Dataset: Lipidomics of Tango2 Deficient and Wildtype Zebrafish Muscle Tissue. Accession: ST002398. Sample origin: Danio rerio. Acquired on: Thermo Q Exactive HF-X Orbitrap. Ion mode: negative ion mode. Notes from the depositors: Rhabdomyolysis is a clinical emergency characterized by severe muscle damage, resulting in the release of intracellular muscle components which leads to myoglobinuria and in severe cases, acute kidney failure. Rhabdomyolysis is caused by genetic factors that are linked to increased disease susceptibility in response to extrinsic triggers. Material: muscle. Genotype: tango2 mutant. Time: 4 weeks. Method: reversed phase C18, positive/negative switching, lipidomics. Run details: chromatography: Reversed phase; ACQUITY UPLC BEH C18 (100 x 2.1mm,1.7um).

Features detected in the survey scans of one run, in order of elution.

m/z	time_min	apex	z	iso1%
1465.9145	13.29	2.4e6	1	85
392.3909	13.29	2.1e6	-	-
711.6293	13.29	1.6e6	-	-
894.7428	13.29	1.3e6	1	43
1030.7877	13.29	7.3e5	1	87
218.8452	13.29	6.4e5	-	-
802.6381	13.29	5.9e5	-	-
743.5517	13.29	5.7e5	-	-
883.5385	13.29	3.9e5	-	-
283.2645	13.29	3.4e5	-	-
218.9797	13.29	2.8e5	-	-
773.4972	13.32	1.7e6	-	-
1515.9341	13.32	1.6e6	1	119
719.4683	13.32	1.5e6	-	-
703.4728	13.32	1.4e6	1	61
793.5584	13.32	9.9e5	1	66
775.4962	13.32	8.8e5	-	-
896.7155	13.32	6.4e5	1	53
940.7517	13.32	6.2e5	-	-
867.7380	13.32	5.6e5	-	-
600.6105	13.32	5.3e5	-	-
702.5440	13.32	4.4e5	-	-
856.5160	13.32	3.8e5	-	-
776.5597	13.32	3.4e5	-	-
677.4559	13.32	3.3e5	-	-
1533.9154	13.32	2.6e5	-	-
874.6940	13.34	2.9e6	1	56
985.7512	13.34	1.5e6	1	58
956.7332	13.34	1.5e6	1	83
218.8525	13.34	1.5e6	-	-
1011.7692	13.34	1.2e6	-	-
927.7568	13.34	8.3e5	-	-
1006.7891	13.34	8.2e5	1	46
1405.9234	13.34	7.3e5	-	-
857.8368	13.34	5.4e5	-	-
420.9906	13.34	4.0e5	-	-
772.5884	13.34	3.5e5	-	-
750.5142	13.34	3.5e5	-	-
385.0092	13.34	3.3e5	-	-
904.7078	13.36	2.8e6	1	57
870.6970	13.36	2.7e6	1	56
1543.9644	13.36	1.9e6	1	85
746.4806	13.36	9.1e5	2	92
844.6847	13.36	9.1e5	-	-
591.6099	13.36	8.0e5	-	-
875.8461	13.36	6.2e5	-	-
947.7096	13.36	5.6e5	-	-
1026.7945	13.36	4.7e5	1	96
844.6098	13.36	3.9e5	-	-
1525.9808	13.36	3.8e5	-	-
1028.8700	13.36	3.8e5	-	-
808.5150	13.36	3.3e5	-	-
868.7276	13.38	3.6e6	1	57
747.4981	13.38	1.8e6	-	-
1014.7907	13.38	1.4e6	1	51
842.7213	13.38	1.4e6	-	-
740.6788	13.38	1.0e6	-	-
920.6913	13.38	8.1e5	1	64
734.6688	13.38	7.0e5	-	-
735.6727	13.38	6.0e5	-	-
759.9822	13.38	4.0e5	-	-
793.4825	13.38	3.3e5	-	-
332.9970	13.38	3.0e5	-	-
988.7778	13.40	2.0e6	1	68
1431.9370	13.40	1.9e6	1	76
1056.8058	13.40	1.1e6	-	-
695.6769	13.40	1.0e6	-	-
1455.9368	13.40	7.4e5	1	76
1037.7824	13.40	6.0e5	-	-
1406.9282	13.40	5.6e5	-	-
871.8509	13.40	5.6e5	1	64
732.5088	13.40	5.1e5	-	-
924.7526	13.40	4.5e5	1	68
390.8708	13.40	3.5e5	-	-
320.9963	13.40	3.0e5	-	-
1567.9619	13.43	4.3e5	-	-
720.6900	13.43	4.2e5	-	-
814.5647	13.43	3.9e5	-	-
818.5918	13.43	2.8e5	-	-
766.6964	13.43	2.8e5	-	-
708.6531	13.45	5.3e6	1	52
662.6474	13.45	4.0e6	1	44
680.6582	13.45	1.5e6	-	-
577.5942	13.45	1.2e6	1	35
1394.9237	13.45	9.7e5	-	-
1481.9568	13.45	9.0e5	1	91
720.4701	13.45	7.1e5	-	-
862.5254	13.45	4.7e5	-	-
650.6475	13.47	3.2e6	1	43
901.7413	13.47	2.5e6	1	66
841.7197	13.47	2.3e6	-	-
697.6567	13.47	1.9e6	1	27
631.6052	13.47	1.7e6	1	34
938.7618	13.47	1.3e6	1	82
745.4833	13.47	1.2e6	-	-
900.7530	13.47	1.1e6	-	-
698.6250	13.47	8.3e5	1	64
688.6634	13.47	7.2e5	-	-
741.6840	13.47	5.8e5	-	-
759.4818	13.47	5.4e5	-	-
697.4825	13.47	4.6e5	-	-
870.7404	13.47	4.4e5	-	-
1479.9365	13.47	3.5e5	-	-
848.5484	13.47	3.1e5	-	-
702.5146	13.47	3.0e5	-	-
1419.9367	13.49	5.2e6	1	84
694.6738	13.49	2.0e6	-	-
724.6833	13.49	8.7e5	-	-
964.7793	13.49	8.5e5	1	78
415.0174	13.49	4.4e5	-	-
592.6127	13.49	4.1e5	-	-
299.9189	13.49	3.4e5	-	-
831.8190	13.52	1.6e6	1	69
862.5866	13.52	1.2e6	-	-
820.7437	13.52	1.1e6	-	-
1393.9197	13.52	1.1e6	-	-
864.6988	13.52	7.9e5	-	-
657.6205	13.52	7.6e5	-	-
842.6671	13.52	6.7e5	1	40
960.7211	13.52	6.6e5	-	-
709.4640	13.52	5.8e5	2	90
1165.7127	13.52	4.5e5	-	-
631.0482	13.52	3.6e5	-	-
671.4672	13.52	3.2e5	-	-
283.2643	13.52	2.7e5	-	-
722.4725	13.54	4.2e6	2	85
910.7297	13.54	3.1e6	1	58
734.4741	13.54	1.3e6	2	106
832.6700	13.54	1.1e6	-	-
1507.9695	13.54	4.7e5	-	-
693.4517	13.54	4.2e5	-	-
746.5165	13.54	4.2e5	-	-
801.8103	13.56	3.2e6	1	67
863.5284	13.56	1.9e6	-	-
996.7674	13.56	1.5e6	1	61
831.6658	13.56	1.1e6	-	-
852.7335	13.56	1.0e6	-	-
1172.8425	13.56	7.8e5	2	131
1174.8454	13.56	5.3e5	-	-
1473.0833	13.56	3.9e5	-	-
539.0325	13.56	3.7e5	-	-
918.7197	13.58	3.3e6	1	54
961.7273	13.58	1.5e6	1	47
858.7002	13.58	1.4e6	-	-
1452.9687	13.58	1.3e6	-	-
692.6581	13.58	8.1e5	-	-
794.7260	13.58	7.5e5	-	-
612.0396	13.58	3.0e5	-	-
982.7896	13.61	2.1e6	1	69
934.7076	13.61	1.7e6	1	78
664.6611	13.61	7.7e5	-	-
1028.8045	13.61	7.4e5	-	-
914.7700	13.61	7.3e5	-	-
1197.8460	13.61	5.9e5	2	110
711.6723	13.61	5.3e5	-	-
695.4672	13.61	5.3e5	-	-
1008.8061	13.61	4.7e5	-	-
1545.8778	13.61	3.5e5	-	-
1518.9556	13.63	2.3e6	-	-
708.6895	13.63	1.2e6	1	49
1407.9354	13.63	1.1e6	1	86
1501.9805	13.63	1.1e6	1	89
908.7570	13.63	9.9e5	-	-
845.8360	13.63	7.5e5	-	-
301.6883	13.63	6.6e5	-	-
1185.3407	13.63	6.5e5	2	82
941.7731	13.63	6.5e5	-	-
754.6957	13.63	5.9e5	-	-
1504.9907	13.63	5.8e5	-	-
325.1844	13.63	5.1e5	-	-
353.2005	13.63	2.8e5	-	-
747.4812	13.65	2.3e6	2	100
760.4893	13.65	8.8e5	2	132
1040.8059	13.65	7.6e5	1	72
395.0106	13.65	3.0e5	-	-
779.5663	13.65	2.8e5	-	-
735.4803	13.67	2.5e6	2	79
882.6981	13.67	1.3e6	1	45
952.7755	13.67	1.1e6	1	63
815.8239	13.67	6.5e5	-	-
1016.8080	13.67	5.6e5	1	84
716.4723	13.67	3.4e5	-	-
645.6208	13.69	2.9e6	1	45
1433.9530	13.69	2.7e6	1	90
928.7496	13.69	1.8e6	1	58
862.6234	13.69	1.6e6	-	-
1545.9782	13.69	1.4e6	1	74
920.7228	13.69	6.6e5	-	-
673.4836	13.69	4.2e5	-	-
702.5161	13.69	3.7e5	-	-
1027.8687	13.69	3.6e5	-	-
979.7949	13.69	3.2e5	-	-
915.7568	13.72	4.1e6	1	55
855.7359	13.72	3.1e6	1	67
748.6838	13.72	1.8e6	1	61
702.6780	13.72	1.4e6	1	46
1074.8143	13.72	6.7e5	-	-
733.5172	13.72	3.6e5	-	-
1459.9687	13.74	2.2e6	1	82
856.6827	13.74	2.0e6	1	68
